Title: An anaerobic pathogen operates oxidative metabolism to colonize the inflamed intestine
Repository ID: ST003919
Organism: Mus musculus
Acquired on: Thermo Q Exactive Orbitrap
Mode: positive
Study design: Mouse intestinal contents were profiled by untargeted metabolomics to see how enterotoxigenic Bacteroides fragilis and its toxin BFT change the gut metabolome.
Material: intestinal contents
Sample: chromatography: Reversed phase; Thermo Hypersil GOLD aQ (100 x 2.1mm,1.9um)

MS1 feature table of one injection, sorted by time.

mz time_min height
146.118 4.74 1.4e6
190.050 4.74 1.1e6
274.176 4.75 7.8e5
263.103 4.75 7.9e5
437.240 4.78 4.6e6
118.086 4.78 1.8e6
288.192 4.79 2.4e6
515.276 4.79 8.0e5
314.195 4.79 2.6e6
627.383 4.79 8.7e5
343.853 4.79 8.7e5
118.086 4.84 1.8e6
85.085 4.84 1.2e6
237.124 4.85 3.7e6
332.182 4.85 1.0e6
267.134 4.87 1.6e6
263.143 4.87 1.5e6
366.166 4.87 8.0e5
514.288 4.89 1.0e6
229.155 4.89 1.9e6
240.123 4.91 8.5e5
118.086 4.91 1.7e6
192.069 4.91 1.2e6
305.171 4.92 2.0e6
281.113 4.92 1.6e6
325.151 4.92 8.0e5
245.048 4.94 2.6e6
114.091 4.94 1.8e6
248.092 4.97 2.4e6
118.086 4.98 1.8e6
384.177 4.98 2.9e6
295.165 5.00 1.5e6
118.086 5.01 1.7e6
336.228 5.01 1.3e6
295.140 5.03 1.4e6
245.161 5.03 1.0e6
295.129 5.04 1.6e6
467.250 5.07 1.6e6
118.086 5.09 1.8e6
190.050 5.10 1.2e6
483.245 5.11 1.2e6
314.207 5.11 8.9e5
376.150 5.11 8.8e5
356.709 5.13 1.2e6
301.151 5.13 1.7e6
362.207 5.14 1.6e6
268.118 5.14 9.9e5
288.192 5.14 7.7e5
344.145 5.15 1.7e6
425.192 5.15 1.3e6
334.197 5.16 8.3e5
234.134 5.16 1.5e6
261.145 5.17 1.1e6
118.086 5.19 1.8e6
207.102 5.20 4.1e6
207.102 5.21 4.6e6
332.182 5.21 1.2e6
265.105 5.21 1.1e6
272.233 5.23 1.1e6
210.113 5.24 1.3e6
118.086 5.26 1.8e6
421.229 5.26 7.9e5
305.171 5.26 9.8e5
467.250 5.28 1.2e6
453.235 5.29 6.0e6
281.150 5.30 3.2e6
546.772 5.31 8.1e5
263.143 5.31 1.1e6
337.162 5.34 1.6e6
245.161 5.35 1.1e6
118.086 5.35 1.7e6
215.187 5.35 1.1e6
509.775 5.36 1.4e6
295.165 5.36 1.7e6
473.254 5.37 8.6e5
225.124 5.37 8.2e5
319.151 5.37 2.1e6
118.086 5.38 1.7e6
89.060 5.40 1.2e6
263.139 5.45 4.3e6
382.245 5.45 1.3e6
118.086 5.45 1.7e6
373.245 5.46 8.4e5
287.682 5.46 8.3e5
118.086 5.47 1.6e6
307.697 5.48 3.2e6
614.387 5.48 1.6e6
351.228 5.49 8.8e5
344.182 5.49 8.3e5
118.086 5.50 1.7e6
349.151 5.50 1.6e6
344.206 5.51 1.4e6
687.404 5.51 7.7e5
337.162 5.51 9.0e5
468.743 5.52 9.8e5
301.151 5.52 8.9e5
118.086 5.53 1.8e6
208.061 5.56 1.7e6
210.113 5.56 1.5e6
118.086 5.58 1.8e6
351.219 5.58 9.0e5
265.155 5.59 3.7e6
83.061 5.59 8.1e5
488.728 5.59 7.7e5
118.086 5.60 1.8e6
447.240 5.61 9.7e5
267.134 5.64 9.2e5
285.108 5.65 2.0e6
365.138 5.66 2.6e6
453.251 5.66 1.4e6
387.119 5.66 1.9e6
302.503 5.66 1.5e6
180.102 5.66 1.1e6
197.129 5.66 8.9e5
118.086 5.67 1.9e6
532.262 5.67 8.5e5
241.118 5.67 8.4e5
536.293 5.67 5.8e6
439.255 5.68 1.1e6
190.050 5.69 6.8e6
295.129 5.69 1.5e6
263.142 5.70 2.1e6
246.016 5.70 1.1e6
83.061 5.70 9.1e5
181.050 5.71 2.5e6
472.349 5.72 8.5e5
203.032 5.72 8.4e5
378.130 5.73 8.8e5
236.678 5.73 9.7e5
181.050 5.74 3.7e6
198.076 5.74 2.2e6
316.223 5.74 1.2e6
203.032 5.74 2.2e6
130.159 5.75 1.9e6
502.293 5.75 1.4e6
335.198 5.76 8.1e5
118.086 5.83 1.8e6
247.108 5.84 2.7e6
118.086 5.84 1.7e6
279.145 5.87 8.2e5
501.246 5.87 9.5e5
353.171 5.87 1.4e6
448.219 5.91 1.9e6
118.086 5.91 1.7e6
499.270 5.94 8.3e5
258.097 5.95 9.7e5
316.223 5.95 1.2e6
467.250 5.99 1.4e6
504.735 6.00 1.1e6
386.171 6.01 1.1e6
295.165 6.02 2.2e6
215.082 6.03 2.9e6
118.086 6.03 1.7e6
360.213 6.04 7.9e5
382.245 6.04 7.6e5
217.097 6.08 1.4e6
118.086 6.09 1.7e6
383.181 6.09 2.2e6
409.216 6.10 1.7e6
455.214 6.11 1.2e6
388.103 6.12 9.6e5
118.086 6.12 1.7e6
263.143 6.14 2.2e6
349.151 6.18 9.6e5
118.086 6.18 1.8e6
252.123 6.19 1.8e6
483.245 6.19 1.1e6
118.086 6.22 1.8e6
348.878 6.23 8.5e5
302.208 6.24 1.7e6
318.202 6.24 8.2e5
556.309 6.24 8.7e5
288.192 6.24 8.5e5
118.086 6.25 1.6e6
265.155 6.28 4.4e6
393.152 6.29 2.4e6
359.229 6.30 2.5e6
118.086 6.30 1.8e6
362.217 6.34 8.5e5
189.149 6.34 7.7e5
671.360 6.36 2.7e6
373.245 6.36 1.8e6
118.086 6.37 1.7e6
245.186 6.37 4.7e6
294.179 6.37 8.7e5
83.061 6.38 8.0e5
418.706 6.40 1.7e6
511.763 6.40 1.4e6
231.113 6.43 1.2e6
253.658 6.45 9.2e5
118.086 6.46 1.6e6
382.245 6.47 8.1e5
118.086 6.47 1.7e6
227.128 6.48 3.7e6
324.111 6.48 1.4e6
244.154 6.48 1.4e6
309.695 6.48 1.3e6
302.207 6.48 1.1e6
327.170 6.51 1.1e6
345.213 6.51 1.0e6
